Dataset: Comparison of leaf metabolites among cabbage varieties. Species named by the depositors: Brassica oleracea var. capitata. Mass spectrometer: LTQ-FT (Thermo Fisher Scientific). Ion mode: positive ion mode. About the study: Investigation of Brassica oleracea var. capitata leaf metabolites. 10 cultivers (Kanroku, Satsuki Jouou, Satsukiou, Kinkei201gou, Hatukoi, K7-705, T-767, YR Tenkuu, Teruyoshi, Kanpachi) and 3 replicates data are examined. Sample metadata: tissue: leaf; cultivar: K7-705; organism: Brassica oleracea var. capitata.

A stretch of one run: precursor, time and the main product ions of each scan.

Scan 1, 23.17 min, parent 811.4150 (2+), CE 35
m/z = 308.2902; 456.1611; 666.3804; 671.0600; 680.2349; 680.9806; 722.8029; 723.5811; 727.9484; 728.6620; 736.7447; 737.3850; 738.0018; 788.2866; 789.0678; 793.6435; 801.8908; 802.6376; 994.4474; 995.5405; 1065.3975; 1066.5165; 1067.4214; 1164.4500; 1165.5228; 1166.6530; 1221.6243; 1222.5101
RA = 43; 33; 144; 32; 547; 147; 130; 51; 46; 35; 1000; 299; 64; 186; 90; 115; 41; 32; 37; 48; 46; 105; 38; 93; 209; 76; 37; 77

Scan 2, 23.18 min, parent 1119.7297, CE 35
m/z = 413.3318; 682.3004; 761.6438; 810.6589; 818.2533; 828.4149; 834.0770; 835.2534; 955.2653; 957.3246; 962.8042; 981.3356; 987.6680; 989.1304; 1014.1594; 1055.2617; 1064.4043; 1101.4519
RA = 1000; 125; 314; 747; 453; 210; 72; 473; 232; 583; 157; 512; 308; 248; 966; 206; 732; 423

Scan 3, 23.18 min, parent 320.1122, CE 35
m/z = 130.1658; 242.1342; 254.1357; 260.0838; 272.0917; 284.0283; 302.0942
RA = 239; 603; 85; 491; 106; 56; 1000

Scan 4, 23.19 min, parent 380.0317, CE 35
m/z = 311.9294
RA = 1000

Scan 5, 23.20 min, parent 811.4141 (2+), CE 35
m/z = 308.1378; 666.1092; 679.8071; 680.4529; 722.6730; 723.5731; 727.7632; 736.6033; 737.4855; 787.7974; 788.7137; 793.1020; 793.9786; 801.6729; 994.4598; 1065.4926; 1066.4664; 1164.5396; 1165.5603; 1166.5830; 1221.5697; 1222.5856
RA = 32; 115; 267; 278; 151; 34; 44; 1000; 185; 104; 141; 65; 53; 45; 34; 67; 41; 158; 106; 32; 61; 65

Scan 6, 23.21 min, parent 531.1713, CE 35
m/z = 175.1479; 207.1512; 291.1066; 351.0594; 369.0306
RA = 108; 832; 31; 334; 1000

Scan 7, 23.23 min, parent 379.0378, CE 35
m/z = 310.0026; 310.9607
RA = 313; 1000

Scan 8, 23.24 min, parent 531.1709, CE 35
m/z = 174.9916; 207.1058; 351.0595; 368.9606
RA = 171; 1000; 346; 960

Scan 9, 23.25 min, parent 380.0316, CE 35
m/z = 311.9127
RA = 1000

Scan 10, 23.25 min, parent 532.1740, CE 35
m/z = 175.0228; 176.0897; 207.0813; 208.1309; 351.1046; 352.1589; 369.1356; 370.0576
RA = 99; 41; 805; 541; 153; 329; 470; 1000

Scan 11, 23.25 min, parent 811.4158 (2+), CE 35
m/z = 666.1386; 666.9935; 671.0944; 679.7701; 680.4416; 681.3733; 722.6539; 723.6048; 727.7640; 736.6638; 737.4947; 788.1671; 788.9345; 793.3372; 794.0266; 802.1187; 994.2391; 995.3714; 1065.5457; 1066.4950; 1164.5323; 1165.5510; 1166.5411; 1221.5966; 1222.5754
RA = 171; 47; 31; 185; 479; 36; 159; 66; 55; 1000; 288; 172; 42; 52; 61; 72; 33; 36; 56; 71; 146; 164; 49; 41; 79

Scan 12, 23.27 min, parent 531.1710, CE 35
m/z = 175.1237; 207.1015; 351.0827; 368.9860
RA = 151; 1000; 354; 996

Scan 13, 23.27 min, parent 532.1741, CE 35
m/z = 175.0856; 176.0360; 207.0876; 208.1776; 292.1447; 350.9843; 352.1157; 368.9971; 370.0805
RA = 74; 42; 768; 581; 33; 130; 297; 372; 1000

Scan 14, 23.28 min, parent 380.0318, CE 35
m/z = 311.8939
RA = 1000

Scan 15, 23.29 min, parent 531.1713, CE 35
m/z = 175.0666; 207.1876; 351.0162; 368.9849
RA = 155; 967; 361; 1000

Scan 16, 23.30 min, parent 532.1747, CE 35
m/z = 175.0110; 176.0672; 207.0847; 208.0901; 351.0760; 352.1692; 369.0444; 370.1211
RA = 91; 66; 832; 473; 163; 379; 422; 1000

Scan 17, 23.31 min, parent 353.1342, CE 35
m/z = 163.0256; 192.8052; 207.0770; 208.1541; 209.1380; 261.3099; 307.1324; 308.0424; 334.6681; 336.2268
RA = 38; 34; 35; 63; 132; 44; 34; 198; 139; 1000

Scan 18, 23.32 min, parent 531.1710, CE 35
m/z = 175.0432; 207.0956; 351.0572; 368.9738
RA = 176; 942; 323; 1000

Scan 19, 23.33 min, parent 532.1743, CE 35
m/z = 175.0843; 176.0681; 207.1009; 208.0943; 292.2047; 351.1560; 352.0853; 369.1280; 370.0396
RA = 95; 53; 900; 624; 34; 167; 392; 593; 1000

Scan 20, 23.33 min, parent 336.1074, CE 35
m/z = 160.0571
RA = 1000

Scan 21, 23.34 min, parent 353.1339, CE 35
m/z = 336.0297
RA = 1000

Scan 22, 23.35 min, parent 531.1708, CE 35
m/z = 175.0674; 207.1654; 291.1130; 351.0773; 369.0024
RA = 148; 1000; 33; 351; 935

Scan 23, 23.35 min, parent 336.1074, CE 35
m/z = 160.0601
RA = 1000

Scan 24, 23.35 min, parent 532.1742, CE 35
m/z = 175.1349; 176.1253; 207.0900; 208.1944; 292.0966; 351.1817; 352.0822; 369.1096; 370.0706
RA = 101; 38; 861; 590; 33; 145; 332; 508; 1000

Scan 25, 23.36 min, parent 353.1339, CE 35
m/z = 336.0617
RA = 1000

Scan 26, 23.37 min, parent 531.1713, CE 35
m/z = 175.1170; 207.0952; 291.1689; 351.0500; 368.9763
RA = 161; 963; 38; 344; 1000

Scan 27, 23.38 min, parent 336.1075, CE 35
m/z = 160.0860
RA = 1000

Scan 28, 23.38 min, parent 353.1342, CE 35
m/z = 336.0582
RA = 1000

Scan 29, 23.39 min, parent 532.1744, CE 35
m/z = 175.0508; 176.1211; 207.0833; 208.1170; 351.0036; 352.0198; 369.0129; 369.9690
RA = 92; 35; 771; 600; 155; 297; 344; 1000

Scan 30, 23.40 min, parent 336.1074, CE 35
m/z = 160.1051
RA = 1000

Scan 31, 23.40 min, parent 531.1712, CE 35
m/z = 175.1329; 207.1358; 291.2299; 351.0920; 369.0131
RA = 120; 1000; 32; 350; 976

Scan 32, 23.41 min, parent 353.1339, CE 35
m/z = 336.0682
RA = 1000

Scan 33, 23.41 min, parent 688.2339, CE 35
m/z = 352.3807; 383.3802; 404.8941; 432.8805; 489.5386; 491.4328; 498.2175; 525.5998; 526.4389; 556.1470; 590.7640; 601.4526; 658.3131; 659.2779; 670.2794
RA = 73; 51; 42; 40; 76; 150; 34; 238; 64; 42; 105; 87; 305; 62; 1000

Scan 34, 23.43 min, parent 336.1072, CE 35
m/z = 160.0513
RA = 1000

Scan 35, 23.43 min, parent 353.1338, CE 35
m/z = 336.0743
RA = 1000

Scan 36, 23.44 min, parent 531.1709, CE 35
m/z = 175.1677; 207.1028; 225.0340; 351.0969; 368.4404; 369.0630
RA = 123; 1000; 31; 362; 40; 900

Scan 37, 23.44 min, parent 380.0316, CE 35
m/z = 311.8925
RA = 1000

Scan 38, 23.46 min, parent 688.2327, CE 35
m/z = 255.2327; 282.9297; 308.2420; 315.2833; 345.0317; 376.0378; 420.0216; 422.2477; 431.2084; 440.2291; 462.8287; 464.4993; 491.8942; 508.1287; 511.2430; 526.4566; 572.6751; 589.3998; 590.5226; 626.3811; 638.5526; 642.4794; 670.3881; 671.4139
RA = 94; 122; 144; 87; 78; 93; 42; 43; 69; 251; 100; 77; 54; 31; 442; 216; 38; 172; 167; 55; 45; 35; 1000; 177

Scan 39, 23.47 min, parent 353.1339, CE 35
m/z = 129.1573; 336.0435
RA = 87; 1000

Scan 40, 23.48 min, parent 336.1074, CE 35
m/z = 160.0843
RA = 1000
